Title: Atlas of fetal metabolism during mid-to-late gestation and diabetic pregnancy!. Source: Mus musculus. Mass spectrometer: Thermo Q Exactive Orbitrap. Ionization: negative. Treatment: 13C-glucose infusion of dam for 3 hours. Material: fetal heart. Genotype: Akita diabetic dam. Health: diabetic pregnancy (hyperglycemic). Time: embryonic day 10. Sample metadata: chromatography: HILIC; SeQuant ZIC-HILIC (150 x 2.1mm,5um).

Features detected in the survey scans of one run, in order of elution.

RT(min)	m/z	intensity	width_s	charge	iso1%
3.54	214.987	4.1e4	51	-	-
3.54	136.018	3.3e4	38	-	-
3.54	116.958	3.2e4	116	-	-
3.54	344.110	3.2e4	35	-	-
3.59	194.048	2.9e5	51	1	9
3.59	117.018	2.1e5	54	-	-
3.59	165.029	1.0e5	51	-	-
3.59	142.049	9.7e4	69	-	-
3.59	103.027	6.9e4	41	-	-
3.59	407.014	6.3e4	22	-	-
3.59	146.081	4.3e4	51	-	-
3.59	215.066	3.8e4	57	-	-
3.59	197.057	3.0e4	41	-	-
3.59	293.175	2.7e4	38	-	-
3.59	126.018	2.6e4	50	-	-
3.59	175.024	2.3e4	26	-	-
3.59	408.113	2.2e4	16	-	-
3.59	188.099	2.1e4	16	-	-
3.64	215.128	4.4e5	85	-	-
3.64	130.049	4.4e5	57	-	-
3.64	157.049	3.6e5	16	-	-
3.64	189.003	2.4e5	35	-	-
3.64	110.974	2.3e5	26	-	-
3.64	124.999	2.1e5	51	-	-
3.64	153.029	1.8e5	60	-	-
3.64	164.001	1.5e5	38	-	-
3.64	193.049	1.1e5	16	-	-
3.64	385.127	8.1e4	29	-	-
3.64	170.019	7.9e4	38	-	-
3.64	161.008	6.4e4	35	-	-
3.64	218.137	5.5e4	60	-	-
3.64	103.035	4.9e4	22	-	-
3.64	330.085	4.8e4	16	-	-
3.64	299.149	4.3e4	16	-	-
3.64	227.091	4.2e4	104	-	-
3.64	400.090	3.7e4	38	-	-
3.64	356.028	3.2e4	16	-	-
3.64	182.974	2.9e4	116	-	-
3.64	398.120	2.8e4	25	-	-
3.64	207.086	2.7e4	66	-	-
3.64	322.076	2.7e4	32	-	-
3.64	274.111	2.4e4	35	-	-
3.64	183.101	2.0e4	26	-	-
3.69	175.060	2.2e5	22	-	-
3.69	154.024	1.1e5	22	-	-
3.69	107.059	1.1e5	76	-	-
3.69	400.136	7.8e4	45	-	-
3.69	103.042	5.7e4	47	-	-
3.69	105.043	5.6e4	47	-	-
3.69	271.058	3.9e4	63	-	-
3.69	208.060	3.3e4	57	-	-
3.69	301.127	2.3e4	66	-	-
3.69	371.037	2.3e4	22	-	-
3.69	203.102	1.8e4	19	-	-
3.75	121.047	1.1e5	31	-	-
3.75	122.023	1.1e5	60	-	-
3.75	100.003	8.2e4	32	-	-
3.75	402.152	8.2e4	35	-	-
3.75	256.155	8.1e4	16	-	-
3.75	72.992	5.7e4	47	-	-
3.75	314.100	4.4e4	25	-	-
3.75	221.081	2.7e4	63	-	-
3.75	171.076	1.8e4	38	-	-
3.80	112.050	1.2e5	41	-	-
3.80	239.058	1.1e5	76	2	23
3.80	158.081	8.3e4	69	-	-
3.80	169.086	6.2e4	25	-	-
3.80	142.035	4.8e4	57	-	-
3.80	167.034	4.3e4	32	-	-
3.80	221.030	4.0e4	85	-	-
3.80	253.129	2.9e4	38	-	-
3.80	193.081	2.6e4	48	-	-
3.86	89.032	3.4e5	13	-	-
3.86	121.064	1.5e5	13	-	-
3.86	103.050	1.0e5	41	-	-
3.86	302.986	7.9e4	16	-	-
3.86	208.118	7.4e4	44	-	-
3.86	103.035	5.7e4	25	-	-
3.86	479.122	4.6e4	57	-	-
3.86	210.080	3.2e4	195	-	-
3.86	377.104	2.7e4	29	-	-
3.86	182.029	2.4e4	41	-	-
3.86	234.097	2.3e4	19	-	-
3.91	89.032	4.6e5	16	-	-
3.91	104.042	4.4e5	50	1	14
3.91	302.064	3.4e5	16	-	-
3.91	92.042	2.0e5	10	-	-
3.91	179.010	1.6e5	47	-	-
3.91	89.016	1.3e5	40	-	-
3.91	304.061	1.1e5	16	-	-
3.91	103.027	9.6e4	25	-	-
3.91	235.071	9.4e4	22	-	-
3.91	94.989	8.8e4	38	-	-
3.91	300.123	8.8e4	57	-	-
3.91	213.112	8.4e4	82	-	-
3.91	93.000	7.8e4	34	-	-
3.91	292.139	5.7e4	31	-	-
3.91	198.014	5.5e4	44	-	-
3.91	301.118	4.7e4	54	-	-
3.91	156.065	4.4e4	82	-	-
3.91	180.065	3.2e4	53	-	-
3.91	247.938	2.9e4	16	-	-
3.91	161.063	2.8e4	41	-	-
3.91	202.071	2.6e4	44	-	-
3.91	269.102	2.6e4	59	-	-
3.91	103.053	2.5e4	38	-	-
3.96	183.041	4.7e5	53	1	7
3.96	92.023	2.6e5	19	-	-
3.96	298.105	2.1e5	63	1	13
3.96	92.029	1.8e5	22	-	-
3.96	190.071	9.9e4	63	-	-
3.96	144.029	7.1e4	63	-	-
3.96	327.022	7.0e4	28	-	-
3.96	201.056	6.5e4	25	-	-
3.96	294.041	6.5e4	25	-	-
3.96	92.028	5.8e4	31	-	-
3.96	103.043	5.8e4	25	-	-
3.96	164.093	4.7e4	19	-	-
3.96	164.047	4.0e4	22	-	-
3.96	296.099	3.3e4	41	-	-
3.96	254.102	2.6e4	97	-	-
3.96	329.019	2.5e4	22	-	-
3.96	240.123	2.2e4	63	-	-
4.01	89.012	5.1e5	34	-	-
4.01	181.026	4.2e5	59	-	-
4.01	92.043	3.4e5	12	-	-
4.01	187.041	3.0e5	34	-	-
4.01	190.051	2.7e5	37	-	-
4.01	84.950	2.4e5	31	-	-
4.01	89.045	2.3e5	25	-	-
4.01	196.027	2.2e5	44	1	12
4.01	89.011	1.8e5	12	-	-
4.01	110.023	9.2e4	40	-	-
4.01	188.044	8.3e4	37	-	-
4.01	147.044	6.6e4	28	-	-
4.01	216.086	6.4e4	72	-	-
4.01	193.061	6.3e4	34	-	-
4.01	189.047	6.2e4	28	-	-
4.01	186.044	6.1e4	37	-	-
4.01	245.941	5.9e4	22	-	-
4.01	263.093	5.7e4	34	-	-
4.01	189.054	5.4e4	34	-	-
4.01	298.159	4.1e4	22	-	-
4.01	120.044	3.1e4	43	-	-
4.01	255.225	2.1e4	18	-	-
4.06	160.060	4.0e5	50	-	-
4.06	178.017	1.2e5	44	-	-
4.06	103.027	8.3e4	41	-	-
4.06	216.131	5.9e4	63	-	-
4.06	137.939	4.3e4	182	-	-
4.06	285.079	3.9e4	63	-	-
4.06	150.022	3.6e4	44	-	-
4.06	205.070	3.6e4	79	-	-
4.06	232.086	3.4e4	21	-	-
4.06	329.039	2.9e4	12	-	-
4.06	220.146	2.7e4	148	-	-
4.06	105.934	2.5e4	137	-	-
4.06	213.185	2.2e4	25	-	-
4.11	92.043	3.6e5	37	-	-
4.11	137.023	2.4e5	34	1	12
4.11	154.024	1.7e5	46	-	-
4.11	71.012	1.2e5	69	-	-
4.11	92.021	9.9e4	34	-	-
4.11	148.060	7.9e4	34	-	-
4.11	92.027	5.4e4	34	-	-
4.11	448.174	4.4e4	44	-	-
4.11	174.039	4.3e4	50	-	-
4.11	187.006	4.0e4	28	-	-
4.11	364.084	3.9e4	40	-	-
4.11	309.135	3.7e4	21	-	-
4.11	571.157	3.6e4	40	-	-
4.11	225.097	3.2e4	22	-	-
4.11	278.128	3.1e4	15	-	-
4.17	233.083	1.3e5	28	1	22
4.17	90.017	1.3e5	37	-	-
4.17	206.045	1.1e5	106	-	-
4.17	182.954	8.1e4	72	-	-
4.17	89.018	7.8e4	40	-	-
4.17	162.076	6.5e4	31	-	-
4.17	180.040	3.6e4	97	-	-
4.17	199.027	3.1e4	34	-	-
4.17	223.038	2.9e4	25	-	-
4.17	140.034	2.7e4	47	-	-
4.17	272.018	2.0e4	15	-	-
4.22	89.045	4.3e5	12	1	14
4.22	92.024	2.8e5	25	-	-
4.22	89.000	2.4e5	19	-	-
4.22	92.056	2.0e5	28	-	-
4.22	279.125	1.3e5	25	-	-
4.22	92.009	1.1e5	37	-	-
4.22	182.937	8.0e4	37	-	-
4.22	239.039	7.9e4	25	-	-
4.22	245.077	6.6e4	34	-	-
4.22	103.051	6.4e4	53	-	-
4.22	135.082	6.2e4	28	-	-
4.22	135.059	5.3e4	28	-	-
4.22	179.055	5.1e4	31	-	-
4.22	382.052	4.1e4	37	-	-
4.22	174.076	3.8e4	50	-	-
4.22	178.053	3.8e4	22	-	-
